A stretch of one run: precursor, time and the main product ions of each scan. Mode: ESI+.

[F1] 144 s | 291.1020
| m/z | rel. int. |
|---|---|
| 123.045 | 44 |
| 139.040 | 100 |
| 140.043 | 8 |
| 147.045 | 17 |
| 165.055 | 22 |
| 207.065 | 15 |

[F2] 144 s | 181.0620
| m/z | rel. int. |
|---|---|
| 95.978 | 5 |
| 97.969 | 100 |
| 98.058 | 9 |
| 98.968 | 7 |
| 100.934 | 13 |
| 100.958 | 4 |
| 107.046 | 7 |
| 113.964 | 7 |
| 117.032 | 4 |
| 135.045 | 10 |
| 139.039 | 12 |
| 140.042 | 4 |
| 141.958 | 41 |
| 153.055 | 10 |
| 163.038 | 51 |
| 164.041 | 7 |

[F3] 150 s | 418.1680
| m/z | rel. int. |
|---|---|
| 139.040 | 4 |
| 205.050 | 17 |
| 250.108 | 100 |
| 251.110 | 15 |
| 262.108 | 16 |
| 274.109 | 6 |
| 327.086 | 8 |
| 355.081 | 7 |
| 400.139 | 21 |
| 401.143 | 5 |

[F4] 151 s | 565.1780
| m/z | rel. int. |
|---|---|
| 379.081 | 34 |
| 391.081 | 19 |
| 397.092 | 26 |
| 409.092 | 73 |
| 410.095 | 19 |
| 427.102 | 100 |
| 428.105 | 27 |
| 445.110 | 30 |
| 457.112 | 31 |
| 469.113 | 30 |
| 481.113 | 42 |
| 493.113 | 29 |
| 499.124 | 44 |
| 511.124 | 83 |
| 512.127 | 26 |
| 529.134 | 72 |
| 530.138 | 22 |
| 547.145 | 55 |

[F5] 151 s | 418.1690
| m/z | rel. int. |
|---|---|
| 205.050 | 15 |
| 250.108 | 100 |
| 251.111 | 16 |
| 262.107 | 11 |
| 327.086 | 7 |
| 400.139 | 14 |

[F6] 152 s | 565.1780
| m/z | rel. int. |
|---|---|
| 325.071 | 10 |
| 379.081 | 23 |
| 391.081 | 19 |
| 409.092 | 67 |
| 410.095 | 16 |
| 427.103 | 100 |
| 428.106 | 25 |
| 445.108 | 13 |
| 457.111 | 13 |
| 475.117 | 13 |
| 481.112 | 33 |
| 493.112 | 14 |
| 499.123 | 31 |
| 511.124 | 67 |
| 512.127 | 21 |
| 529.134 | 49 |
| 530.138 | 16 |
| 547.145 | 33 |

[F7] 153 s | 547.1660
| m/z | rel. int. |
|---|---|
| 379.084 | 32 |
| 380.087 | 11 |
| 391.079 | 13 |
| 409.090 | 49 |
| 410.096 | 23 |
| 427.103 | 100 |
| 428.110 | 20 |
| 433.090 | 16 |
| 451.104 | 13 |
| 463.104 | 14 |
| 469.110 | 12 |
| 481.113 | 66 |
| 482.115 | 19 |
| 493.118 | 12 |
| 499.124 | 43 |
| 511.121 | 84 |
| 512.123 | 34 |
| 529.132 | 53 |

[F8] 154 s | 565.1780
| m/z | rel. int. |
|---|---|
| 379.081 | 38 |
| 391.082 | 25 |
| 397.092 | 28 |
| 409.092 | 82 |
| 410.097 | 22 |
| 427.102 | 100 |
| 428.105 | 23 |
| 445.110 | 23 |
| 457.110 | 29 |
| 469.112 | 23 |
| 481.112 | 42 |
| 493.111 | 27 |
| 499.122 | 41 |
| 511.122 | 85 |
| 512.127 | 24 |
| 529.134 | 67 |
| 530.138 | 24 |
| 547.143 | 53 |

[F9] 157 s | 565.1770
| m/z | rel. int. |
|---|---|
| 379.081 | 64 |
| 397.091 | 82 |
| 409.092 | 70 |
| 415.102 | 35 |
| 421.092 | 29 |
| 427.101 | 68 |
| 439.100 | 38 |
| 445.111 | 74 |
| 451.103 | 45 |
| 457.113 | 84 |
| 469.111 | 85 |
| 481.112 | 65 |
| 493.112 | 50 |
| 499.123 | 54 |
| 511.123 | 94 |
| 529.132 | 100 |
| 530.136 | 34 |
| 547.143 | 88 |

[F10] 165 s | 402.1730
| m/z | rel. int. |
|---|---|
| 205.049 | 19 |
| 217.044 | 5 |
| 250.108 | 100 |
| 251.113 | 13 |
| 262.107 | 16 |
| 263.107 | 6 |
| 316.986 | 5 |
| 317.981 | 14 |
| 318.981 | 5 |
| 333.010 | 4 |
| 335.007 | 6 |
| 342.990 | 7 |
| 343.079 | 5 |
| 361.000 | 34 |
| 362.000 | 6 |
| 384.140 | 10 |

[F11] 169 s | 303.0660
| m/z | rel. int. |
|---|---|
| 111.008 | 5 |
| 133.028 | 5 |
| 137.061 | 5 |
| 139.040 | 23 |
| 151.040 | 9 |
| 153.019 | 47 |
| 153.054 | 11 |
| 161.025 | 5 |
| 167.035 | 4 |
| 177.058 | 6 |
| 179.035 | 100 |
| 180.033 | 11 |
| 203.032 | 15 |
| 245.041 | 5 |
| 269.046 | 6 |
| 287.054 | 18 |
| 287.106 | 7 |

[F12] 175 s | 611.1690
| m/z | rel. int. |
|---|---|
| 85.027 | 7 |
| 123.045 | 9 |
| 129.055 | 6 |
| 139.043 | 18 |
| 153.019 | 11 |
| 168.071 | 6 |
| 273.086 | 6 |
| 303.049 | 100 |
| 304.052 | 12 |
| 304.084 | 5 |
| 464.131 | 9 |
| 465.111 | 5 |
| 496.010 | 6 |
| 595.274 | 6 |
| 611.165 | 8 |

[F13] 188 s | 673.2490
| m/z | rel. int. |
|---|---|
| 139.039 | 25 |
| 140.045 | 4 |
| 163.041 | 5 |
| 175.108 | 84 |
| 176.110 | 8 |
| 179.071 | 100 |
| 180.075 | 8 |
| 191.072 | 11 |
| 329.103 | 21 |
| 330.106 | 5 |
| 499.125 | 31 |
| 500.126 | 7 |
| 581.152 | 4 |
| 613.193 | 4 |

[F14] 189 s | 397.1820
| m/z | rel. int. |
|---|---|
| 137.060 | 51 |
| 151.077 | 15 |
| 213.091 | 12 |
| 243.101 | 27 |
| 273.112 | 100 |
| 274.114 | 20 |
| 307.096 | 8 |
| 325.105 | 8 |
| 335.128 | 12 |
| 336.132 | 12 |
| 349.138 | 13 |
| 351.125 | 41 |
| 352.127 | 7 |
| 353.127 | 8 |
| 354.145 | 67 |
| 355.150 | 14 |
| 367.154 | 15 |
| 379.154 | 29 |

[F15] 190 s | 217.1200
| m/z | rel. int. |
|---|---|
| 83.049 | 8 |
| 89.060 | 4 |
| 101.060 | 10 |
| 111.044 | 50 |
| 112.048 | 4 |
| 127.076 | 6 |
| 155.071 | 100 |
| 156.074 | 9 |
| 173.082 | 65 |
| 174.085 | 7 |
| 199.097 | 8 |

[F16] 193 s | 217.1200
| m/z | rel. int. |
|---|---|
| 101.058 | 5 |
| 111.045 | 17 |
| 119.083 | 4 |
| 134.955 | 13 |
| 136.931 | 14 |
| 155.069 | 33 |
| 158.061 | 10 |
| 173.081 | 24 |
| 177.091 | 100 |
| 189.092 | 6 |

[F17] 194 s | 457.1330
| m/z | rel. int. |
|---|---|
| 123.045 | 100 |
| 124.048 | 8 |
| 139.040 | 65 |
| 140.043 | 5 |
| 151.040 | 14 |
| 167.035 | 51 |
| 168.038 | 4 |
| 273.076 | 14 |

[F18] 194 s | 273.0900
| m/z | rel. int. |
|---|---|
| 111.008 | 5 |
| 123.045 | 100 |
| 124.048 | 7 |
| 135.045 | 4 |
| 139.040 | 9 |
| 147.045 | 13 |
| 151.040 | 6 |
| 163.039 | 8 |
| 163.076 | 6 |
| 189.055 | 8 |
| 255.064 | 5 |
| 271.060 | 5 |

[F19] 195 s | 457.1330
| m/z | rel. int. |
|---|---|
| 123.045 | 100 |
| 124.048 | 7 |
| 139.040 | 59 |
| 140.043 | 5 |
| 151.040 | 14 |
| 167.035 | 49 |
| 168.038 | 5 |
| 273.076 | 13 |

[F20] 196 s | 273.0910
| m/z | rel. int. |
|---|---|
| 107.049 | 7 |
| 112.077 | 6 |
| 123.044 | 100 |
| 124.048 | 9 |
| 135.045 | 6 |
| 139.039 | 19 |
| 147.045 | 26 |
| 150.951 | 6 |
| 153.019 | 31 |
| 158.081 | 9 |
| 163.039 | 6 |
| 175.109 | 11 |
| 189.057 | 7 |
| 193.930 | 13 |
| 195.936 | 8 |
| 231.067 | 9 |
| 245.084 | 6 |
| 255.070 | 7 |

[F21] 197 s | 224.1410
| m/z | rel. int. |
|---|---|
| 79.055 | 10 |
| 93.070 | 25 |
| 97.968 | 15 |
| 101.950 | 7 |
| 119.050 | 5 |
| 121.065 | 27 |
| 141.959 | 9 |
| 165.055 | 100 |
| 166.059 | 9 |

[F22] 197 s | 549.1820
| m/z | rel. int. |
|---|---|
| 137.058 | 5 |
| 139.035 | 7 |
| 153.018 | 14 |
| 163.044 | 7 |
| 197.116 | 7 |
| 232.102 | 5 |
| 313.068 | 14 |
| 314.037 | 7 |
| 337.061 | 7 |
| 337.074 | 16 |
| 338.077 | 5 |
| 367.079 | 43 |
| 368.087 | 17 |
| 382.132 | 5 |
| 385.091 | 39 |
| 403.104 | 100 |
| 404.103 | 16 |
| 510.146 | 11 |

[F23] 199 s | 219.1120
| m/z | rel. int. |
|---|---|
| 91.058 | 22 |
| 107.086 | 19 |
| 119.051 | 67 |
| 127.043 | 18 |
| 133.103 | 42 |
| 134.958 | 39 |
| 135.046 | 39 |
| 136.933 | 68 |
| 161.099 | 33 |
| 163.042 | 44 |
| 175.039 | 21 |
| 175.073 | 19 |
| 177.090 | 100 |
| 178.123 | 80 |
| 179.108 | 99 |
| 189.088 | 33 |
| 201.089 | 23 |
| 203.030 | 43 |

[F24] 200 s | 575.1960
| m/z | rel. int. |
|---|---|
| 139.043 | 28 |
| 175.109 | 7 |
| 249.056 | 9 |
| 267.063 | 13 |
| 277.104 | 24 |
| 321.059 | 19 |
| 325.106 | 81 |
| 331.100 | 100 |
| 332.100 | 17 |
| 335.086 | 7 |
| 429.118 | 7 |
| 431.093 | 12 |
| 433.112 | 12 |
| 467.120 | 41 |
| 468.124 | 13 |
| 531.185 | 23 |
| 531.209 | 7 |
| 557.109 | 11 |

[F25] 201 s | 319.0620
| m/z | rel. int. |
|---|---|
| 137.062 | 71 |
| 139.040 | 38 |
| 151.042 | 52 |
| 158.084 | 25 |
| 159.002 | 26 |
| 162.988 | 41 |
| 163.041 | 28 |
| 167.039 | 25 |
| 173.026 | 33 |
| 183.039 | 32 |
| 189.049 | 25 |
| 217.053 | 100 |
| 234.047 | 27 |
| 263.058 | 58 |
| 273.041 | 27 |
| 279.034 | 61 |
| 280.035 | 38 |
| 301.069 | 37 |

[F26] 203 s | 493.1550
| m/z | rel. int. |
|---|---|
| 139.039 | 20 |
| 147.044 | 4 |
| 331.081 | 100 |
| 332.085 | 22 |

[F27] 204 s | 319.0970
| m/z | rel. int. |
|---|---|
| 123.044 | 10 |
| 147.045 | 14 |
| 165.055 | 16 |
| 167.035 | 100 |
| 168.040 | 7 |
| 179.034 | 5 |
| 197.046 | 5 |

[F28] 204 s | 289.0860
| m/z | rel. int. |
|---|---|
| 123.044 | 17 |
| 139.040 | 100 |
| 140.042 | 6 |
| 147.044 | 5 |
| 151.040 | 9 |
| 163.039 | 19 |
| 165.059 | 10 |
| 177.057 | 5 |
| 205.052 | 23 |
| 206.938 | 10 |
| 207.063 | 5 |
| 247.061 | 5 |
| 249.047 | 6 |
| 273.082 | 6 |

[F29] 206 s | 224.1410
| m/z | rel. int. |
|---|---|
| 58.065 | 6 |
| 79.053 | 6 |
| 93.070 | 31 |
| 97.970 | 15 |
| 101.949 | 10 |
| 121.065 | 22 |
| 141.958 | 7 |
| 165.055 | 100 |
| 166.059 | 12 |

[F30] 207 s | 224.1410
| m/z | rel. int. |
|---|---|
| 79.055 | 10 |
| 93.070 | 32 |
| 97.968 | 14 |
| 101.950 | 17 |
| 119.048 | 8 |
| 121.064 | 25 |
| 141.959 | 7 |
| 165.055 | 100 |
| 166.059 | 11 |

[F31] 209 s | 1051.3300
| m/z | rel. int. |
|---|---|
| 85.029 | 4 |
| 145.050 | 9 |
| 147.045 | 38 |
| 279.087 | 10 |
| 291.086 | 8 |
| 303.050 | 46 |
| 304.054 | 7 |
| 309.097 | 100 |
| 310.100 | 17 |
| 441.139 | 16 |
| 455.154 | 6 |

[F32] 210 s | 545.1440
| m/z | rel. int. |
|---|---|
| 147.045 | 100 |
| 148.048 | 11 |
| 319.076 | 30 |
| 328.081 | 6 |
| 329.055 | 8 |
| 347.064 | 31 |
| 394.103 | 19 |
| 473.099 | 5 |
| 491.108 | 49 |
| 492.112 | 9 |

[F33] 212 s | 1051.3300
| m/z | rel. int. |
|---|---|
| 85.028 | 5 |
| 127.039 | 4 |
| 145.050 | 12 |
| 147.045 | 39 |
| 147.068 | 4 |
| 279.086 | 9 |
| 279.112 | 5 |
| 291.087 | 10 |
| 303.050 | 49 |
| 304.055 | 9 |
| 309.098 | 100 |
| 310.103 | 21 |
| 441.140 | 16 |
| 455.155 | 7 |

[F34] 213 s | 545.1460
| m/z | rel. int. |
|---|---|
| 73.029 | 23 |
| 123.043 | 15 |
| 139.042 | 14 |
| 147.043 | 100 |
| 153.020 | 27 |
| 255.067 | 15 |
| 284.206 | 15 |
| 319.079 | 28 |
| 340.983 | 14 |
| 347.063 | 22 |
| 363.008 | 15 |
| 373.046 | 23 |
| 394.107 | 14 |
| 403.101 | 18 |
| 464.004 | 16 |
| 491.092 | 31 |
| 491.123 | 36 |
| 517.185 | 22 |

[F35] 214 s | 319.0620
| m/z | rel. int. |
|---|---|
| 121.063 | 37 |
| 137.060 | 37 |
| 139.040 | 57 |
| 149.059 | 45 |
| 151.042 | 49 |
| 163.043 | 51 |
| 165.069 | 38 |
| 167.038 | 70 |
| 180.804 | 49 |
| 213.059 | 38 |
| 214.029 | 34 |
| 237.006 | 39 |
| 251.079 | 42 |
| 257.080 | 86 |
| 266.092 | 100 |
| 283.128 | 61 |
| 283.143 | 37 |
| 301.067 | 65 |

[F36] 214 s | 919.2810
| m/z | rel. int. |
|---|---|
| 85.029 | 11 |
| 127.039 | 7 |
| 129.054 | 5 |
| 145.050 | 23 |
| 147.045 | 45 |
| 148.048 | 5 |
| 163.060 | 8 |
| 165.055 | 4 |
| 179.057 | 4 |
| 291.087 | 15 |
| 303.049 | 48 |
| 304.053 | 7 |
| 309.097 | 100 |
| 310.099 | 16 |
| 455.156 | 8 |

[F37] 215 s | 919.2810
| m/z | rel. int. |
|---|---|
| 85.029 | 12 |
| 127.040 | 5 |
| 129.055 | 4 |
| 145.050 | 19 |
| 147.045 | 52 |
| 147.067 | 4 |
| 148.048 | 5 |
| 163.062 | 8 |
| 179.055 | 4 |
| 291.087 | 14 |
| 303.050 | 58 |
| 304.054 | 7 |
| 309.097 | 100 |
| 310.102 | 15 |
| 455.155 | 6 |

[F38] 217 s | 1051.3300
| m/z | rel. int. |
|---|---|
| 85.029 | 5 |
| 129.055 | 5 |
| 145.051 | 11 |
| 147.045 | 71 |
| 148.048 | 8 |
| 163.061 | 5 |
| 165.056 | 5 |
| 243.088 | 4 |
| 279.086 | 10 |
| 279.110 | 4 |
| 291.088 | 8 |
| 293.104 | 4 |
| 303.050 | 83 |
| 304.054 | 16 |
| 309.097 | 100 |
| 310.101 | 17 |
| 441.138 | 8 |
| 455.153 | 7 |

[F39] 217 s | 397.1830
| m/z | rel. int. |
|---|---|
| 137.061 | 44 |
| 151.077 | 7 |
| 191.073 | 6 |
| 213.090 | 10 |
| 243.101 | 17 |
| 273.112 | 100 |
| 274.115 | 17 |
| 308.107 | 7 |
| 325.108 | 7 |
| 335.127 | 6 |
| 336.131 | 8 |
| 349.143 | 14 |
| 351.124 | 32 |
| 354.145 | 27 |
| 355.147 | 10 |
| 367.151 | 6 |
| 379.154 | 27 |
| 380.159 | 6 |

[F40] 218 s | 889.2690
| m/z | rel. int. |
|---|---|
| 85.029 | 7 |
| 129.054 | 8 |
| 147.045 | 72 |
| 147.065 | 4 |
| 279.084 | 10 |
| 291.088 | 11 |
| 303.051 | 55 |
| 304.053 | 9 |
| 309.097 | 100 |
| 310.101 | 15 |
| 441.139 | 11 |

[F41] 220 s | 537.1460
| m/z | rel. int. |
|---|---|
| 137.061 | 48 |
| 147.045 | 93 |
| 151.077 | 32 |
| 175.076 | 33 |
| 189.092 | 35 |
| 195.103 | 40 |
| 297.112 | 81 |
| 309.109 | 26 |
| 311.126 | 65 |
| 317.136 | 22 |
| 319.074 | 21 |
| 323.127 | 37 |
| 337.144 | 57 |
| 355.153 | 100 |
| 367.156 | 48 |
| 479.207 | 33 |
| 491.104 | 47 |
| 509.216 | 36 |

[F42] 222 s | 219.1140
| m/z | rel. int. |
|---|---|
| 119.049 | 8 |
| 119.087 | 11 |
| 129.071 | 8 |
| 131.086 | 11 |
| 135.118 | 21 |
| 136.932 | 10 |
| 141.070 | 9 |
| 157.066 | 15 |
| 159.081 | 21 |
| 174.068 | 32 |
| 174.078 | 11 |
| 175.074 | 15 |
| 178.122 | 13 |
| 189.091 | 100 |
| 190.095 | 13 |
| 191.104 | 9 |
| 201.092 | 38 |
| 203.179 | 11 |

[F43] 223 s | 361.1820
| m/z | rel. int. |
|---|---|
| 139.038 | 14 |
| 153.051 | 27 |
| 157.066 | 22 |
| 163.076 | 25 |
| 165.019 | 26 |
| 167.071 | 67 |
| 181.085 | 100 |
| 189.093 | 70 |
| 197.048 | 16 |
| 207.104 | 23 |
| 285.114 | 42 |
| 311.127 | 24 |
| 315.115 | 19 |
| 317.137 | 43 |
| 317.164 | 16 |
| 333.061 | 96 |
| 343.154 | 39 |
| 361.187 | 31 |

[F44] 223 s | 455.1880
| m/z | rel. int. |
|---|---|
| 121.102 | 7 |
| 139.039 | 100 |
| 140.043 | 6 |
| 147.045 | 10 |
| 149.097 | 4 |
| 151.040 | 12 |
| 153.019 | 5 |
| 163.040 | 10 |
| 205.051 | 7 |
| 231.103 | 9 |
| 287.127 | 5 |
| 289.070 | 97 |
| 290.074 | 21 |
| 301.072 | 4 |

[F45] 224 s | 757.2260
| m/z | rel. int. |
|---|---|
| 71.049 | 5 |
| 85.028 | 13 |
| 129.055 | 14 |
| 147.044 | 100 |
| 147.065 | 5 |
| 148.048 | 9 |
| 165.055 | 8 |
| 287.056 | 4 |
| 291.086 | 18 |
| 303.050 | 54 |
| 304.055 | 9 |
| 309.096 | 90 |
| 310.100 | 17 |
| 455.156 | 8 |

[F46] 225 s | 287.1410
| m/z | rel. int. |
|---|---|
| 123.046 | 17 |
| 137.056 | 6 |
| 139.040 | 100 |
| 143.045 | 7 |
| 147.044 | 25 |
| 153.018 | 9 |
| 163.079 | 8 |
| 165.053 | 6 |
| 177.095 | 6 |
| 195.089 | 6 |
| 205.038 | 6 |
| 205.050 | 9 |
| 223.069 | 6 |
| 227.065 | 6 |
| 227.102 | 21 |
| 249.041 | 6 |
| 255.094 | 6 |
| 269.116 | 7 |

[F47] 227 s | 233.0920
| m/z | rel. int. |
|---|---|
| 105.072 | 8 |
| 121.100 | 7 |
| 133.945 | 8 |
| 134.895 | 9 |
| 136.931 | 15 |
| 138.065 | 21 |
| 151.039 | 16 |
| 152.904 | 70 |
| 160.041 | 14 |
| 170.922 | 8 |
| 175.919 | 68 |
| 176.927 | 9 |
| 177.053 | 13 |
| 191.068 | 8 |
| 191.934 | 9 |
| 192.931 | 7 |
| 193.932 | 89 |
| 195.088 | 100 |

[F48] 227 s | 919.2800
| m/z | rel. int. |
|---|---|
| 85.028 | 13 |
| 127.038 | 7 |
| 129.054 | 6 |
| 145.048 | 31 |
| 147.045 | 87 |
| 147.067 | 7 |
| 148.046 | 8 |
| 148.055 | 6 |
| 163.066 | 6 |
| 208.108 | 4 |
| 255.092 | 7 |
| 291.087 | 18 |
| 293.108 | 4 |
| 303.050 | 98 |
| 304.054 | 17 |
| 309.096 | 100 |
| 310.099 | 13 |
| 455.151 | 7 |

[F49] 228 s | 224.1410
| m/z | rel. int. |
|---|---|
| 58.066 | 8 |
| 79.055 | 8 |
| 93.070 | 32 |
| 94.075 | 4 |
| 97.970 | 13 |
| 101.949 | 18 |
| 119.047 | 6 |
| 121.065 | 30 |
| 122.066 | 4 |
| 141.958 | 12 |
| 165.055 | 100 |
| 166.057 | 10 |

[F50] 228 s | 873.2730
| m/z | rel. int. |
|---|---|
| 85.029 | 7 |
| 129.055 | 6 |
| 147.045 | 66 |
| 147.066 | 9 |
| 148.049 | 9 |
| 165.055 | 6 |
| 279.090 | 11 |
| 287.055 | 61 |
| 288.058 | 11 |
| 291.087 | 17 |
| 293.100 | 5 |
| 309.097 | 100 |
| 310.101 | 14 |
| 441.131 | 7 |
| 456.161 | 4 |

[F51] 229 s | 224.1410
| m/z | rel. int. |
|---|---|
| 79.056 | 11 |
| 93.070 | 32 |
| 97.969 | 16 |
| 101.950 | 15 |
| 113.967 | 4 |
| 121.065 | 26 |
| 141.959 | 8 |
| 165.055 | 100 |
| 166.061 | 10 |

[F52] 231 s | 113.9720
| m/z | rel. int. |
|---|---|
| 62.024 | 26 |
| 65.038 | 25 |
| 72.943 | 27 |
| 75.012 | 15 |
| 76.995 | 12 |
| 77.039 | 100 |
| 79.014 | 27 |
| 89.036 | 20 |
| 91.053 | 9 |
| 91.060 | 18 |
| 95.011 | 10 |

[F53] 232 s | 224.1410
| m/z | rel. int. |
|---|---|
| 79.056 | 8 |
| 93.071 | 31 |
| 97.969 | 10 |
| 101.949 | 12 |
| 121.066 | 26 |
| 163.072 | 8 |
| 165.055 | 100 |
| 166.058 | 15 |

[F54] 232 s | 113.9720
| m/z | rel. int. |
|---|---|
| 58.066 | 31 |
| 59.069 | 11 |
| 72.940 | 31 |
| 72.998 | 9 |
| 73.992 | 23 |
| 75.024 | 14 |
| 77.037 | 100 |
| 79.059 | 19 |
| 89.031 | 19 |
| 89.043 | 68 |
| 89.933 | 20 |
| 91.054 | 18 |

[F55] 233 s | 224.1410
| m/z | rel. int. |
|---|---|
| 79.053 | 8 |
| 93.071 | 31 |
| 97.970 | 6 |
| 101.950 | 12 |
| 121.065 | 34 |
| 141.962 | 6 |
| 163.072 | 35 |
| 165.054 | 100 |
| 166.060 | 8 |

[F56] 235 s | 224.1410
| m/z | rel. int. |
|---|---|
| 79.055 | 12 |
| 93.070 | 31 |
| 97.968 | 10 |
| 101.950 | 14 |
| 119.050 | 6 |
| 121.066 | 28 |
| 122.070 | 5 |
| 141.958 | 6 |
| 165.055 | 100 |
| 166.059 | 10 |

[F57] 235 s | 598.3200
| m/z | rel. int. |
|---|---|
| 184.074 | 100 |
| 185.078 | 5 |

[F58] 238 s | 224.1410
| m/z | rel. int. |
|---|---|
| 79.055 | 12 |
| 93.070 | 40 |
| 94.073 | 4 |
| 97.969 | 16 |
| 101.950 | 14 |
| 119.049 | 5 |
| 121.066 | 25 |
| 141.959 | 7 |
| 165.055 | 100 |
| 166.055 | 8 |

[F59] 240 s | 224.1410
| m/z | rel. int. |
|---|---|
| 79.055 | 5 |
| 93.070 | 22 |
| 97.969 | 16 |
| 101.950 | 17 |
| 121.065 | 29 |
| 141.961 | 5 |
| 165.056 | 100 |
| 166.061 | 11 |

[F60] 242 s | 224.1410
| m/z | rel. int. |
|---|---|
| 79.055 | 8 |
| 93.070 | 34 |
| 97.969 | 6 |
| 101.951 | 13 |
| 121.066 | 33 |
| 141.959 | 6 |
| 165.056 | 100 |
| 166.058 | 9 |

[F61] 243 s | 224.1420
| m/z | rel. int. |
|---|---|
| 79.055 | 7 |
| 91.054 | 4 |
| 93.070 | 27 |
| 97.969 | 9 |
| 101.950 | 12 |
| 119.048 | 6 |
| 121.065 | 26 |
| 141.958 | 7 |
| 142.976 | 4 |
| 165.055 | 100 |
| 166.057 | 8 |

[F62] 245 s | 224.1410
| m/z | rel. int. |
|---|---|
| 58.065 | 5 |
| 79.055 | 11 |
| 93.070 | 34 |
| 94.074 | 5 |
| 97.969 | 7 |
| 101.951 | 13 |
| 119.050 | 7 |
| 121.065 | 26 |
| 122.067 | 7 |
| 137.964 | 4 |
| 165.056 | 100 |
| 166.057 | 14 |

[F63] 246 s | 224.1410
| m/z | rel. int. |
|---|---|
| 58.065 | 4 |
| 79.054 | 8 |
| 93.070 | 30 |
| 97.969 | 8 |
| 101.951 | 13 |
| 121.066 | 23 |
| 165.055 | 100 |
| 166.056 | 8 |

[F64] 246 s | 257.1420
| m/z | rel. int. |
|---|---|
| 122.058 | 5 |
| 131.018 | 6 |
| 136.931 | 61 |
| 160.074 | 5 |
| 164.072 | 8 |
| 175.007 | 26 |
| 177.953 | 5 |
| 179.025 | 7 |
| 212.107 | 12 |
| 214.117 | 13 |
| 228.088 | 24 |
| 229.096 | 30 |
| 229.133 | 100 |
| 230.111 | 10 |
| 230.126 | 7 |
| 230.141 | 19 |
| 233.113 | 6 |
| 242.100 | 11 |

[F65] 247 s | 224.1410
| m/z | rel. int. |
|---|---|
| 58.065 | 6 |
| 79.053 | 4 |
| 93.070 | 29 |
| 97.968 | 12 |
| 101.951 | 11 |
| 119.049 | 6 |
| 121.064 | 31 |
| 141.959 | 8 |
| 165.055 | 100 |
| 166.058 | 11 |

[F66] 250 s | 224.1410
| m/z | rel. int. |
|---|---|
| 58.064 | 5 |
| 60.081 | 5 |
| 79.054 | 5 |
| 93.070 | 30 |
| 97.969 | 9 |
| 101.949 | 15 |
| 119.046 | 6 |
| 121.064 | 23 |
| 165.055 | 100 |
| 166.059 | 10 |
| 182.966 | 6 |

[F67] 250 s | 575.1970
| m/z | rel. int. |
|---|---|
| 147.044 | 17 |
| 153.023 | 14 |
| 184.077 | 12 |
| 271.062 | 48 |
| 312.157 | 17 |
| 316.118 | 21 |
| 319.100 | 18 |
| 331.099 | 21 |
| 392.158 | 14 |
| 395.696 | 13 |
| 433.097 | 25 |
| 433.116 | 13 |
| 437.172 | 12 |
| 467.115 | 100 |
| 468.113 | 18 |
| 477.104 | 14 |
| 535.118 | 14 |
| 538.095 | 15 |

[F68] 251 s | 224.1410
| m/z | rel. int. |
|---|---|
| 79.054 | 6 |
| 91.056 | 4 |
| 93.071 | 35 |
| 101.951 | 13 |
| 121.065 | 29 |
| 141.960 | 5 |
| 165.055 | 100 |
| 166.059 | 9 |

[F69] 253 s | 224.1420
| m/z | rel. int. |
|---|---|
| 58.066 | 6 |
| 79.054 | 7 |
| 91.056 | 5 |
| 93.070 | 24 |
| 97.101 | 6 |
| 97.970 | 9 |
| 101.950 | 13 |
| 119.048 | 4 |
| 121.067 | 29 |
| 125.096 | 12 |
| 165.055 | 100 |
| 166.058 | 11 |
| 171.101 | 11 |

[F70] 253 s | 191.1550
| m/z | rel. int. |
|---|---|
| 105.072 | 5 |
| 107.088 | 8 |
| 109.102 | 15 |
| 110.072 | 8 |
| 121.102 | 6 |
| 131.086 | 6 |
| 135.045 | 17 |
| 135.082 | 12 |
| 138.067 | 100 |
| 145.102 | 4 |
| 149.097 | 6 |
| 173.132 | 16 |
| 174.139 | 4 |

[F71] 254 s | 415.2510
| m/z | rel. int. |
|---|---|
| 97.102 | 33 |
| 107.083 | 4 |
| 125.096 | 56 |
| 126.099 | 4 |
| 135.077 | 6 |
| 153.094 | 8 |
| 171.103 | 100 |
| 172.106 | 18 |
| 173.105 | 4 |
| 181.051 | 7 |
| 191.074 | 7 |
| 207.122 | 5 |
| 227.128 | 46 |
| 229.050 | 6 |
| 347.148 | 5 |
| 369.139 | 4 |
| 397.158 | 7 |
| 397.223 | 16 |

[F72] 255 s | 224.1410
| m/z | rel. int. |
|---|---|
| 79.055 | 9 |
| 93.070 | 34 |
| 94.074 | 4 |
| 97.968 | 10 |
| 101.951 | 24 |
| 119.049 | 5 |
| 121.065 | 29 |
| 125.095 | 6 |
| 165.056 | 100 |
| 166.060 | 9 |
| 171.101 | 5 |

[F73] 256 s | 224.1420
| m/z | rel. int. |
|---|---|
| 79.054 | 6 |
| 93.070 | 41 |
| 97.969 | 7 |
| 101.951 | 19 |
| 119.048 | 8 |
| 121.066 | 42 |
| 165.056 | 100 |
| 166.058 | 7 |
| 167.070 | 10 |
| 195.054 | 4 |

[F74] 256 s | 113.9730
| m/z | rel. int. |
|---|---|
| 58.069 | 8 |
| 71.028 | 21 |
| 72.939 | 40 |
| 73.940 | 11 |
| 74.099 | 8 |
| 74.939 | 10 |
| 77.007 | 7 |
| 77.040 | 100 |
| 77.070 | 8 |
| 89.039 | 31 |
| 91.052 | 14 |
| 95.066 | 16 |

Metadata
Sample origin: Camellia sinensis
Material: green tea
Project: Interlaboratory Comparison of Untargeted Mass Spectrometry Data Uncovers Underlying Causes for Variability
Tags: natural products, green tea, comparison
